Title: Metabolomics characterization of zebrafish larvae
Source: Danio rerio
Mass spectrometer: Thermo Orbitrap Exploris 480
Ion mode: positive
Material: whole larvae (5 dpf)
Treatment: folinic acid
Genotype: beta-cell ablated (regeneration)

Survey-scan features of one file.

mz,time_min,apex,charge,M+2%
233.186,7.02,5.0e5,-,-
208.047,7.02,4.6e5,-,-
379.170,7.02,2.2e5,-,-
135.027,7.02,1.1e5,-,-
273.121,7.03,3.1e5,-,-
450.133,7.03,2.4e5,-,-
287.061,7.03,2.1e5,-,-
199.001,7.03,1.3e5,-,-
216.055,7.03,9.8e4,-,-
119.084,7.05,6.7e5,-,-
236.163,7.05,4.4e5,-,-
162.076,7.05,2.8e5,-,-
102.055,7.05,1.5e5,-,-
176.092,7.05,1.4e5,-,-
424.120,7.05,1.1e5,-,-
328.088,7.05,1.1e5,-,-
153.055,7.06,3.5e5,-,-
149.060,7.06,3.2e5,-,-
249.181,7.06,2.1e5,-,-
329.182,7.06,1.1e5,-,-
261.181,7.07,5.8e5,-,-
306.049,7.07,1.5e5,-,-
169.093,7.07,9.1e4,-,-
183.078,7.08,3.3e5,-,-
344.182,7.08,2.4e5,-,-
300.108,7.08,1.4e5,-,-
295.129,7.09,4.8e5,1,-
84.081,7.09,1.2e5,-,-
257.128,7.09,8.4e4,-,-
384.129,7.10,7.1e5,1,-
296.084,7.10,5.1e5,-,-
280.049,7.10,1.5e5,-,-
352.103,7.10,1.4e5,-,-
247.176,7.10,1.1e5,-,-
153.085,7.10,1.0e5,-,-
166.054,7.10,9.8e4,-,-
181.080,7.10,8.9e4,-,-
183.079,7.11,7.6e5,-,-
361.140,7.11,4.2e5,-,-
839.187,7.11,3.5e5,-,-
223.108,7.11,3.5e5,-,-
264.072,7.11,3.2e5,-,-
150.112,7.11,3.0e5,-,-
107.049,7.11,2.4e5,-,-
566.199,7.11,2.3e5,-,-
512.308,7.11,1.8e5,-,-
360.213,7.11,1.1e5,-,-
77.037,7.11,8.1e4,-,-
840.190,7.12,7.5e5,-,-
110.071,7.12,7.3e5,-,-
192.109,7.12,4.8e5,-,-
198.069,7.12,2.5e5,-,-
206.081,7.12,2.1e5,-,-
329.065,7.12,1.6e5,-,-
838.184,7.12,1.4e5,-,-
193.073,7.12,1.2e5,-,-
346.055,7.12,1.2e5,-,-
158.012,7.12,8.5e4,-,-
91.054,7.14,1.9e5,-,-
217.118,7.14,1.5e5,-,-
95.115,7.14,1.1e5,-,-
94.045,7.14,1.1e5,-,-
335.091,7.14,1.0e5,-,-
166.054,7.14,8.4e4,-,-
200.997,7.14,8.2e4,-,-
682.140,7.15,4.8e5,1,-
334.140,7.15,2.9e5,-,-
807.155,7.15,2.4e5,-,-
523.048,7.15,2.3e5,-,-
398.034,7.15,2.1e5,-,-
773.076,7.15,2.0e5,-,-
124.047,7.15,1.6e5,-,-
127.021,7.15,1.5e5,-,-
175.119,7.15,1.2e5,-,-
469.149,7.15,1.1e5,-,-
408.178,7.15,1.1e5,-,-
199.144,7.15,1.0e5,-,-
200.197,7.15,9.7e4,-,-
388.034,7.15,9.5e4,-,-
241.103,7.15,8.9e4,-,-
174.113,7.16,4.9e5,-,-
148.004,7.16,4.3e5,-,-
158.154,7.16,2.9e5,-,-
387.036,7.16,2.5e5,-,-
376.051,7.16,1.9e5,-,-
230.044,7.16,1.2e5,-,-
626.081,7.16,1.0e5,-,-
74.060,7.16,8.4e4,-,-
501.066,7.17,1.8e5,-,-
562.250,7.17,1.5e5,-,-
152.057,7.17,1.4e5,-,-
85.028,7.17,1.3e5,-,-
277.103,7.17,1.3e5,-,-
108.011,7.17,1.2e5,-,-
249.115,7.18,5.2e5,-,-
281.113,7.18,4.4e5,-,-
358.136,7.18,4.1e5,-,-
795.169,7.18,3.9e5,-,-
260.161,7.18,3.4e5,-,-
167.048,7.18,3.0e5,-,-
552.106,7.18,3.0e5,-,-
493.131,7.18,1.7e5,-,-
302.211,7.18,1.6e5,-,-
253.118,7.18,1.5e5,-,-
564.230,7.18,1.3e5,-,-
163.978,7.18,1.2e5,-,-
99.092,7.18,1.1e5,-,-
286.107,7.18,1.0e5,-,-
259.093,7.18,1.0e5,-,-
821.227,7.18,8.0e4,-,-
378.133,7.19,6.7e5,1,-
319.100,7.19,3.3e5,-,-
555.824,7.19,3.3e5,2,-
263.087,7.19,3.2e5,-,-
176.055,7.19,3.2e5,-,-
273.145,7.19,2.8e5,-,-
205.120,7.19,2.7e5,-,-
252.073,7.19,1.7e5,-,-
205.071,7.19,1.7e5,-,-
304.114,7.19,1.7e5,-,-
794.165,7.19,1.5e5,-,-
270.064,7.19,1.5e5,-,-
488.272,7.19,1.3e5,-,-
126.104,7.19,1.2e5,-,-
316.187,7.19,1.2e5,-,-
74.024,7.19,1.1e5,-,-
403.219,7.19,9.5e4,-,-
305.108,7.19,9.3e4,-,-
198.037,7.19,8.6e4,-,-
233.150,7.20,7.0e5,1,-
475.240,7.20,6.5e5,1,-
374.131,7.20,4.3e5,-,-
206.066,7.20,3.0e5,-,-
279.156,7.20,2.8e5,-,-
301.089,7.20,2.7e5,-,-
302.121,7.20,2.5e5,-,-
122.093,7.20,2.5e5,-,-
384.115,7.20,2.3e5,-,-
76.088,7.20,2.1e5,-,-
156.033,7.20,2.0e5,-,-
332.182,7.20,1.8e5,-,-
123.103,7.20,1.8e5,-,-
457.112,7.20,1.6e5,-,-
197.078,7.20,1.5e5,-,-
391.158,7.20,1.5e5,-,-
327.130,7.20,1.4e5,-,-
360.126,7.20,1.4e5,-,-
359.123,7.20,1.1e5,-,-
389.203,7.20,1.1e5,-,-
306.075,7.20,9.9e4,-,-
410.156,7.20,8.2e4,-,-
347.094,7.21,8.1e5,-,-
364.129,7.21,7.3e5,-,-
788.367,7.21,3.6e5,1,-
175.108,7.21,3.5e5,-,-
229.106,7.21,3.4e5,-,-
378.205,7.21,3.1e5,-,-
215.018,7.21,3.1e5,-,-
555.277,7.21,3.1e5,-,-
802.383,7.21,2.3e5,1,-
346.197,7.21,1.8e5,-,-
363.126,7.21,1.7e5,-,-
178.059,7.21,1.7e5,-,-
530.246,7.21,1.4e5,-,-
346.090,7.21,1.3e5,-,-
557.150,7.21,1.2e5,-,-
548.816,7.21,1.2e5,-,-
478.157,7.21,1.1e5,-,-
367.128,7.21,1.1e5,-,-
318.123,7.21,1.1e5,-,-
343.161,7.21,1.1e5,-,-
355.011,7.21,9.7e4,-,-
501.229,7.21,9.2e4,-,-
311.124,7.23,7.6e5,1,-
679.345,7.23,6.8e5,-,-
458.225,7.23,5.5e5,1,-
305.098,7.23,3.4e5,-,-
461.224,7.23,3.2e5,-,-
678.342,7.23,3.0e5,-,-
213.123,7.23,2.9e5,-,-
117.029,7.23,2.7e5,-,-
279.101,7.23,1.9e5,-,-
546.277,7.23,1.8e5,-,-
377.242,7.23,1.6e5,-,-
401.061,7.23,1.3e5,-,-
429.234,7.23,1.1e5,-,-
523.164,7.23,9.6e4,-,-
184.125,7.23,9.0e4,-,-
288.142,7.24,6.0e5,-,-
141.066,7.24,5.8e5,-,-
138.055,7.24,4.5e5,-,-
390.187,7.24,4.1e5,-,-
121.081,7.24,3.7e5,-,-
274.176,7.24,3.4e5,-,-
318.166,7.24,3.1e5,-,-
292.125,7.24,3.0e5,-,-
556.260,7.24,2.8e5,1,-
703.168,7.24,2.7e5,-,-
372.152,7.24,2.5e5,-,-
604.283,7.24,1.0e5,-,-
